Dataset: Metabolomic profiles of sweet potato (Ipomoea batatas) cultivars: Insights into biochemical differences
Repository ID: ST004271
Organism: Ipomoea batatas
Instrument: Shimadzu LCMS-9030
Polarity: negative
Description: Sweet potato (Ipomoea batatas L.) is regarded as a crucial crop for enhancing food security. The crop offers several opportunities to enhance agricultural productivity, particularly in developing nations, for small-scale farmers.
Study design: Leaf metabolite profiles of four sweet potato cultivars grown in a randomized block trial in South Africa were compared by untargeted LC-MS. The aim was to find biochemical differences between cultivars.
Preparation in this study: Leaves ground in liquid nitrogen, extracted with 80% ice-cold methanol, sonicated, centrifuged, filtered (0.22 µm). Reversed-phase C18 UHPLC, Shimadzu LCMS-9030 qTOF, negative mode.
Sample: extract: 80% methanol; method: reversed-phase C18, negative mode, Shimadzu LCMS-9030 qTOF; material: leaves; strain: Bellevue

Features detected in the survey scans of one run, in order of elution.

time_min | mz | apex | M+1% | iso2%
6.58 | 365.2533 | 9.6e2 | - | -
6.58 | 563.2428 | 9.3e2 | - | -
6.58 | 724.5280 | 2.7e3 | 28 | -
6.58 | 793.3768 | 9.3e2 | - | -
6.59 | 560.0841 | 2.5e3 | - | -
6.60 | 551.4043 | 1.5e3 | - | -
6.61 | 560.6424 | 2.1e3 | 73 | -
6.61 | 549.4039 | 1.6e3 | - | -
6.61 | 564.3296 | 1.6e3 | - | -
6.61 | 551.4371 | 1.4e3 | - | -
6.61 | 562.3971 | 1.1e3 | 52 | -
6.61 | 540.2363 | 1.1e3 | - | -
6.61 | 560.0579 | 3.0e3 | - | -
6.61 | 277.1528 | 2.3e3 | - | -
6.61 | 561.9767 | 1.7e3 | - | -
6.61 | 563.4844 | 1.2e3 | - | -
6.61 | 559.8434 | 3.9e3 | - | -
6.61 | 559.6210 | 3.7e3 | - | -
6.61 | 559.8767 | 2.8e3 | - | -
6.61 | 632.2465 | 1.9e3 | - | -
6.61 | 562.4625 | 1.8e3 | - | -
6.61 | 561.8734 | 1.3e3 | - | -
6.61 | 625.2986 | 1.1e3 | - | -
6.61 | 561.6666 | 9.2e2 | - | -
6.61 | 556.8355 | 9.0e2 | - | -
6.62 | 559.9296 | 3.8e3 | - | -
6.62 | 549.4310 | 3.4e3 | - | -
6.62 | 560.5018 | 3.1e3 | - | -
6.62 | 559.7811 | 2.9e3 | 120 | -
6.62 | 615.2359 | 2.9e3 | 31 | -
6.62 | 560.2250 | 2.7e3 | 46 | 26
6.62 | 561.9239 | 1.6e3 | - | -
6.62 | 561.7285 | 1.2e3 | - | -
6.62 | 643.2662 | 9.7e2 | - | -
6.62 | 559.1719 | 9.1e2 | - | -
6.62 | 559.6933 | 3.4e3 | 89 | -
6.62 | 560.2786 | 3.0e3 | 68 | -
6.62 | 562.1062 | 1.8e3 | - | -
6.62 | 562.9515 | 1.1e3 | - | -
6.62 | 562.9838 | 9.2e2 | - | -
6.63 | 561.4505 | 3.9e3 | 36 | -
6.63 | 560.2468 | 3.2e3 | - | -
6.63 | 561.2002 | 1.5e3 | - | -
6.63 | 562.5013 | 1.3e3 | - | -
6.63 | 559.6583 | 4.0e3 | 82 | -
6.63 | 631.2438 | 3.9e3 | - | -
6.63 | 559.9825 | 3.7e3 | - | -
6.63 | 559.8117 | 3.6e3 | 59 | -
6.63 | 560.8701 | 3.5e3 | - | -
6.63 | 100.9331 | 3.0e3 | - | -
6.63 | 627.3012 | 2.0e3 | - | -
6.63 | 555.2700 | 1.2e3 | - | -
6.63 | 551.3862 | 9.0e2 | - | -
6.63 | 278.2208 | 2.4e3 | - | -
6.63 | 559.1837 | 1.1e3 | - | -
6.64 | 560.0311 | 3.7e3 | 85 | -
6.64 | 549.4364 | 2.3e3 | - | -
6.64 | 560.5875 | 2.2e3 | 149 | -
6.64 | 561.4836 | 2.2e3 | 52 | -
6.64 | 249.1497 | 1.2e3 | - | -
6.64 | 562.0075 | 1.7e3 | - | -
6.64 | 515.3140 | 2.4e3 | - | -
6.64 | 550.4132 | 1.9e3 | - | -
6.64 | 561.5832 | 1.8e3 | - | -
6.64 | 547.3088 | 9.0e2 | - | -
6.65 | 577.3074 | 2.3e3 | - | -
6.65 | 562.5399 | 1.2e3 | - | -
6.66 | 549.4240 | 3.8e3 | - | -
6.66 | 560.2612 | 1.9e3 | - | -
6.66 | 608.2267 | 9.7e2 | - | -
6.66 | 724.5320 | 2.4e3 | - | -
6.66 | 561.1958 | 1.6e3 | - | -
6.66 | 559.9706 | 1.4e3 | - | -
6.66 | 132.9232 | 1.0e3 | - | -
6.66 | 724.2287 | 1.3e3 | - | -
6.67 | 551.4037 | 9.1e2 | - | -
6.67 | 724.5473 | 2.4e3 | - | -
6.67 | 503.2972 | 2.1e3 | - | -
6.67 | 773.3749 | 1.6e3 | 39 | -
6.67 | 724.2674 | 1.1e3 | - | -
6.67 | 781.3405 | 1.0e3 | 57 | -
6.67 | 775.3540 | 3.9e3 | 42 | -
6.67 | 564.3235 | 1.8e3 | - | -
6.68 | 723.5665 | 2.2e3 | - | -
6.68 | 724.5641 | 1.9e3 | - | -
6.68 | 559.9206 | 1.6e3 | - | -
6.68 | 560.1258 | 9.4e2 | - | -
6.68 | 724.2994 | 1.2e3 | - | -
6.68 | 353.0879 | 9.2e2 | - | -
6.69 | 724.5060 | 1.1e3 | - | -
6.70 | 560.5728 | 1.9e3 | - | -
6.70 | 560.2114 | 1.2e3 | - | -
6.70 | 559.6549 | 1.1e3 | - | -
6.70 | 648.2625 | 1.7e3 | - | -
6.70 | 535.3133 | 2.3e3 | 35 | -
6.70 | 578.1753 | 1.9e3 | - | -
6.70 | 577.5297 | 1.5e3 | - | -
6.71 | 577.0628 | 2.1e3 | - | -
6.71 | 634.2473 | 1.8e3 | - | -
6.71 | 559.8629 | 1.4e3 | - | -
6.71 | 503.2428 | 1.4e3 | - | -
6.71 | 723.5101 | 9.8e2 | - | -
6.71 | 635.2298 | 2.0e3 | 34 | -
6.71 | 559.8020 | 9.5e2 | - | -
6.71 | 578.0062 | 1.5e3 | - | -
6.72 | 559.4583 | 3.5e3 | - | -
6.72 | 593.4139 | 3.4e3 | - | -
6.72 | 597.2890 | 1.5e3 | - | -
6.72 | 786.3306 | 9.5e2 | - | -
6.73 | 579.8686 | 2.7e3 | - | -
6.74 | 578.6467 | 2.3e3 | - | -
6.74 | 653.3771 | 2.2e3 | 35 | -
6.74 | 579.5755 | 1.8e3 | - | -
6.74 | 594.4420 | 9.6e2 | - | -
6.74 | 559.4435 | 1.5e3 | - | -
6.74 | 593.4425 | 1.4e3 | 51 | -
6.74 | 574.8793 | 1.2e3 | 70 | -
6.74 | 298.1564 | 9.1e2 | - | -
6.74 | 578.9601 | 3.9e3 | - | -
6.74 | 771.3134 | 1.1e3 | - | -
6.75 | 629.2282 | 3.4e3 | 47 | -
6.75 | 577.7088 | 1.8e3 | - | -
6.75 | 579.6223 | 1.2e3 | - | -
6.75 | 576.2571 | 9.2e2 | - | -
6.75 | 594.0157 | 9.5e2 | - | -
6.75 | 579.9731 | 2.4e3 | - | -
6.75 | 580.0318 | 2.2e3 | - | -
6.75 | 576.9131 | 1.2e3 | - | -
6.75 | 575.1196 | 1.1e3 | - | -
6.76 | 579.3917 | 4.0e3 | 50 | -
6.76 | 579.8316 | 1.5e3 | - | -
6.76 | 580.6321 | 9.8e2 | - | -
6.76 | 297.1531 | 3.8e3 | - | -
6.76 | 579.8433 | 3.3e3 | - | -
6.76 | 578.6198 | 3.1e3 | - | -
6.76 | 580.9657 | 2.0e3 | - | -
6.76 | 559.4273 | 1.5e3 | - | -
6.76 | 581.0611 | 1.0e3 | - | -
6.77 | 578.7333 | 3.2e3 | 44 | -
6.77 | 577.6073 | 2.8e3 | - | -
6.77 | 579.4751 | 2.3e3 | - | -
6.77 | 579.9414 | 2.3e3 | - | -
6.77 | 580.7792 | 1.0e3 | - | -
6.77 | 579.5957 | 1.0e3 | - | -
6.77 | 579.9120 | 2.2e3 | - | -
6.77 | 593.8283 | 1.2e3 | - | -
6.77 | 576.3290 | 9.9e2 | 119 | -
6.77 | 574.6166 | 9.5e2 | - | -
6.77 | 574.7371 | 9.3e2 | - | -
6.77 | 577.6266 | 3.7e3 | - | -
6.77 | 694.2021 | 2.1e3 | - | -
6.77 | 732.2076 | 9.2e2 | - | -
6.77 | 581.0929 | 9.2e2 | 57 | -
6.78 | 578.9343 | 3.8e3 | - | -
6.78 | 200.8586 | 9.1e2 | - | -
6.78 | 578.7020 | 3.0e3 | 42 | 25
6.78 | 580.0031 | 1.9e3 | 75 | -
6.78 | 576.7312 | 1.0e3 | - | -
6.78 | 134.8943 | 2.3e3 | - | -
6.78 | 581.0037 | 1.1e3 | 61 | -
6.78 | 136.8914 | 1.0e3 | - | -
6.79 | 578.7620 | 3.0e3 | 134 | -
6.79 | 581.1237 | 1.1e3 | - | -
6.79 | 695.2025 | 9.7e2 | - | -
6.79 | 578.5894 | 3.2e3 | - | -
6.79 | 579.5429 | 1.9e3 | - | -
6.79 | 574.9343 | 1.1e3 | - | -
6.80 | 578.4769 | 4.0e3 | - | -
6.80 | 578.6728 | 2.2e3 | - | -
6.80 | 580.5830 | 1.1e3 | - | -
6.80 | 580.8651 | 1.1e3 | - | -
6.80 | 581.9299 | 1.0e3 | 44 | -
6.80 | 578.3650 | 3.0e3 | - | -
6.80 | 581.5121 | 9.3e2 | - | -
6.80 | 576.8839 | 9.1e2 | - | -
6.80 | 679.1961 | 2.7e3 | - | -
6.80 | 580.4758 | 1.9e3 | 44 | -
6.80 | 593.4426 | 1.8e3 | 60 | -
6.80 | 579.8004 | 1.5e3 | - | -
6.80 | 580.8945 | 1.4e3 | - | -
6.80 | 681.1932 | 9.0e2 | - | -
6.81 | 578.9041 | 4.0e3 | - | -
6.81 | 561.4478 | 1.4e3 | - | -
6.81 | 580.5480 | 1.3e3 | - | -
6.81 | 579.5092 | 2.2e3 | - | -
6.81 | 581.0302 | 1.0e3 | - | -
6.81 | 579.0206 | 3.8e3 | 58 | -
6.81 | 578.5339 | 3.4e3 | - | -
6.81 | 561.4600 | 2.0e3 | 55 | -
6.81 | 579.7716 | 1.3e3 | - | -
6.81 | 574.7966 | 9.1e2 | - | -
6.82 | 579.4421 | 3.3e3 | - | -
6.82 | 579.2129 | 2.4e3 | - | -
6.82 | 580.3640 | 1.4e3 | - | -
6.83 | 578.5636 | 3.4e3 | - | -
6.83 | 576.9561 | 1.1e3 | - | -
6.83 | 749.3974 | 9.8e2 | - | -
6.83 | 661.2620 | 3.0e3 | - | -
6.83 | 594.4274 | 1.5e3 | - | -
6.83 | 718.1935 | 1.3e3 | - | -
6.83 | 593.9521 | 1.1e3 | - | -
6.83 | 561.4767 | 3.1e3 | - | -
6.83 | 580.1671 | 1.3e3 | - | -
6.83 | 408.2760 | 1.1e3 | - | -
6.84 | 680.1978 | 9.7e2 | - | -
6.84 | 713.2449 | 2.8e3 | - | -
6.84 | 553.2985 | 2.7e3 | - | -
6.84 | 594.9039 | 9.0e2 | - | -
6.84 | 579.8518 | 3.3e3 | - | -
6.84 | 348.2547 | 1.3e3 | - | -
6.84 | 565.2699 | 1.2e3 | 36 | -
6.84 | 593.1963 | 1.0e3 | - | -
6.85 | 576.3270 | 1.8e3 | - | -
6.85 | 562.4502 | 1.4e3 | - | -
6.85 | 697.2289 | 1.2e3 | - | -
6.85 | 717.1882 | 2.1e3 | - | -
6.85 | 594.4082 | 1.2e3 | - | -
6.85 | 714.2477 | 1.1e3 | - | -
6.85 | 594.4418 | 1.1e3 | - | -
6.85 | 299.2596 | 1.1e3 | - | -
6.86 | 309.1744 | 3.5e3 | - | -
6.86 | 662.2629 | 1.2e3 | - | -
6.86 | 731.2040 | 1.7e3 | - | -
6.86 | 580.9273 | 1.6e3 | - | -
6.86 | 771.3132 | 1.6e3 | - | -
6.86 | 576.3347 | 1.3e3 | - | -
6.86 | 767.3705 | 1.0e3 | - | -
6.87 | 653.3766 | 3.3e3 | 43 | -
6.87 | 689.3534 | 2.2e3 | 38 | 54
6.87 | 579.8126 | 2.1e3 | - | -
6.87 | 580.8591 | 1.2e3 | - | -
6.87 | 636.2337 | 1.1e3 | - | -
6.87 | 785.3289 | 2.8e3 | - | -
6.87 | 544.2665 | 9.1e2 | - | -
6.88 | 593.4113 | 3.3e3 | - | -
6.88 | 575.2592 | 1.1e3 | - | -
6.88 | 578.8745 | 3.3e3 | - | -
6.88 | 786.3319 | 1.4e3 | - | -
6.90 | 581.9273 | 1.3e3 | - | -
6.90 | 474.3965 | 1.5e3 | - | -
6.90 | 576.1446 | 1.0e3 | - | -
6.91 | 579.8019 | 1.5e3 | - | -
6.91 | 679.3927 | 1.4e3 | - | -
6.92 | 576.2006 | 2.3e3 | - | -
6.92 | 580.9749 | 1.2e3 | - | -
6.92 | 574.3019 | 1.1e3 | - | -
6.92 | 503.2428 | 1.5e3 | - | -
6.92 | 580.8475 | 9.4e2 | - | -
6.92 | 647.2627 | 3.6e3 | - | -
6.92 | 575.1916 | 3.0e3 | - | -
6.92 | 605.2298 | 1.2e3 | - | -
6.93 | 749.3978 | 1.2e3 | - | -
6.93 | 279.2331 | 1.2e3 | - | -
6.93 | 516.3273 | 9.4e2 | - | -
6.93 | 562.4627 | 2.2e3 | - | -
6.93 | 637.2267 | 9.1e2 | - | -
6.94 | 554.2742 | 3.0e3 | - | -
6.94 | 553.3005 | 2.6e3 | - | -
6.94 | 577.9373 | 1.6e3 | - | -
6.94 | 577.8494 | 1.4e3 | - | -
6.94 | 573.2912 | 1.2e3 | - | -
6.94 | 615.2494 | 1.4e3 | - | -
6.94 | 648.2712 | 1.2e3 | - | -
6.94 | 475.3897 | 1.2e3 | - | -
6.94 | 552.3038 | 3.0e3 | - | -
6.94 | 580.1996 | 1.2e3 | - | -
6.94 | 578.2335 | 1.1e3 | - | -
6.95 | 515.3237 | 2.8e3 | - | -
6.95 | 580.1345 | 1.6e3 | - | -
6.95 | 613.3008 | 1.3e3 | - | -
6.95 | 555.2725 | 1.3e3 | - | -
6.95 | 597.2925 | 9.7e2 | - | -
6.95 | 569.2750 | 9.0e2 | - | -
6.95 | 593.3950 | 1.3e3 | - | -
6.96 | 577.5510 | 2.6e3 | - | -
6.96 | 577.9919 | 2.6e3 | - | -
6.96 | 577.5295 | 1.3e3 | - | -
6.96 | 593.4106 | 3.1e3 | - | -
6.96 | 279.1638 | 1.7e3 | - | -
6.96 | 580.0325 | 1.4e3 | - | -
6.98 | 578.0062 | 1.8e3 | - | -
6.98 | 522.2757 | 1.2e3 | - | -
6.98 | 561.4465 | 9.1e2 | - | -
6.98 | 577.6189 | 1.9e3 | - | -
6.98 | 693.2001 | 1.8e3 | 57 | -
6.98 | 579.8371 | 1.4e3 | - | -
6.98 | 579.8748 | 1.2e3 | - | -
6.98 | 542.2517 | 2.4e3 | - | -
6.98 | 553.3001 | 1.6e3 | - | -
6.98 | 580.9718 | 9.5e2 | - | -
6.99 | 577.9193 | 2.1e3 | - | -
6.99 | 604.2360 | 1.0e3 | - | -
6.99 | 561.4635 | 1.7e3 | - | -
6.99 | 577.5178 | 1.9e3 | - | -
6.99 | 573.2460 | 9.0e2 | - | -
7.00 | 577.0777 | 3.5e3 | - | -
7.00 | 578.0613 | 1.9e3 | - | -
7.00 | 594.1694 | 1.2e3 | - | -
7.01 | 661.2625 | 3.7e3 | - | -
7.01 | 577.6721 | 2.1e3 | - | -
7.01 | 594.4017 | 1.5e3 | - | -
7.01 | 578.2332 | 2.1e3 | - | -
7.01 | 594.4209 | 1.7e3 | - | -
7.02 | 578.5762 | 1.6e3 | - | -
7.02 | 578.9565 | 1.8e3 | - | -
7.02 | 727.4048 | 1.3e3 | - | -
7.02 | 577.5942 | 1.2e3 | - | -
7.02 | 578.6228 | 9.8e2 | - | -
7.02 | 577.7162 | 2.2e3 | - | -
7.02 | 577.8501 | 1.3e3 | - | -
7.02 | 594.4373 | 1.0e3 | - | -
7.03 | 384.2765 | 1.3e3 | - | -
7.03 | 811.3459 | 1.7e3 | 52 | -
7.03 | 679.3924 | 1.6e3 | 42 | -
7.03 | 295.2282 | 1.1e3 | - | -
7.03 | 577.4157 | 2.8e3 | - | -
7.03 | 577.8226 | 1.6e3 | - | -
7.04 | 863.3890 | 2.5e3 | - | -
7.04 | 715.3698 | 1.4e3 | 50 | 54
7.04 | 662.2649 | 1.4e3 | - | -
7.04 | 578.3912 | 1.4e3 | - | -
7.04 | 577.1279 | 3.6e3 | 41 | -
7.04 | 797.3298 | 9.0e2 | - | -
7.05 | 531.1468 | 2.5e3 | - | -
7.05 | 578.1818 | 1.5e3 | - | -
7.05 | 433.2281 | 3.9e3 | 16 | -
7.05 | 864.3917 | 1.4e3 | 34 | -
7.05 | 500.2127 | 1.2e3 | - | -
7.06 | 593.4087 | 1.6e3 | - | -
7.06 | 543.1470 | 1.6e3 | - | -
7.06 | 564.4898 | 1.4e3 | - | -
7.06 | 950.5557 | 1.8e3 | - | -
7.06 | 499.2692 | 2.5e3 | 33 | -
7.06 | 987.4276 | 1.2e3 | 65 | -
7.06 | 532.1491 | 9.4e2 | - | -
7.07 | 650.2787 | 1.8e3 | - | -
7.07 | 311.2021 | 9.1e2 | - | -
7.07 | 605.2313 | 9.0e2 | - | -
7.07 | 636.2630 | 2.6e3 | - | -
7.07 | 511.2090 | 1.7e3 | 31 | -
7.07 | 556.3012 | 9.6e2 | - | -
7.07 | 554.3037 | 2.3e3 | - | -
7.07 | 766.5270 | 1.5e3 | - | -
7.08 | 577.3966 | 1.4e3 | - | -
7.08 | 573.2909 | 1.0e3 | - | -
7.08 | 566.3381 | 2.5e3 | - | -
7.08 | 951.5583 | 1.1e3 | - | -
7.08 | 593.1548 | 1.0e3 | - | -
7.08 | 764.5288 | 1.8e3 | - | -
7.08 | 126.9047 | 1.3e3 | - | -
7.09 | 996.5499 | 2.0e3 | - | -
7.09 | 986.5199 | 1.5e3 | 87 | -
7.09 | 637.2656 | 1.3e3 | - | -
7.09 | 577.4148 | 1.8e3 | - | -
7.09 | 616.3033 | 1.2e3 | - | -
7.10 | 577.1453 | 1.3e3 | - | -
7.10 | 651.2811 | 9.7e2 | - | -
7.10 | 995.5459 | 3.3e3 | - | -
7.10 | 985.5173 | 2.4e3 | - | -
7.11 | 762.5312 | 1.7e3 | - | -
7.11 | 419.2214 | 3.4e3 | - | -
7.11 | 701.3560 | 2.2e3 | 48 | -
7.12 | 443.3572 | 1.1e3 | - | -
7.12 | 632.3193 | 2.4e3 | - | -
7.12 | 519.2740 | 2.3e3 | - | -
7.13 | 527.3002 | 1.3e3 | - | -
7.13 | 450.2640 | 9.6e2 | - | -
7.13 | 622.2404 | 2.0e3 | - | -
7.14 | 443.3447 | 1.4e3 | - | -
7.14 | 313.1675 | 1.2e3 | - | -
7.15 | 907.4573 | 1.0e3 | - | -
7.15 | 993.4034 | 9.8e2 | 73 | -
7.15 | 564.4692 | 1.5e3 | - | -
7.15 | 513.3221 | 1.0e3 | - | -
7.16 | 555.3096 | 1.1e3 | - | -
7.16 | 275.1686 | 9.7e2 | - | -
7.16 | 567.1972 | 9.1e2 | - | -
7.17 | 375.1859 | 1.6e3 | - | -
7.17 | 431.3320 | 1.3e3 | - | -
7.18 | 443.3606 | 9.5e2 | - | -
7.18 | 515.7014 | 1.5e3 | - | -
7.18 | 595.4164 | 1.3e3 | - | -
7.18 | 587.3445 | 1.2e3 | - | -
7.18 | 870.3792 | 1.2e3 | - | -
7.19 | 389.2466 | 9.3e2 | - | -
7.19 | 595.4534 | 2.1e3 | - | -
7.19 | 580.1346 | 1.4e3 | - | -
7.20 | 869.3756 | 2.5e3 | - | -
7.20 | 595.2212 | 1.7e3 | - | -
7.20 | 637.2382 | 1.9e3 | 37 | -
7.20 | 596.0151 | 1.5e3 | - | -
7.20 | 596.1890 | 1.4e3 | - | -
7.20 | 596.4198 | 2.0e3 | - | -
7.20 | 595.1532 | 1.8e3 | - | -
7.20 | 313.1703 | 9.9e2 | - | -
7.21 | 595.8056 | 1.6e3 | - | -
7.21 | 579.0770 | 1.7e3 | 59 | -
7.21 | 579.9849 | 1.2e3 | - | -
7.21 | 580.7201 | 1.2e3 | - | -
7.21 | 597.0363 | 9.6e2 | - | -
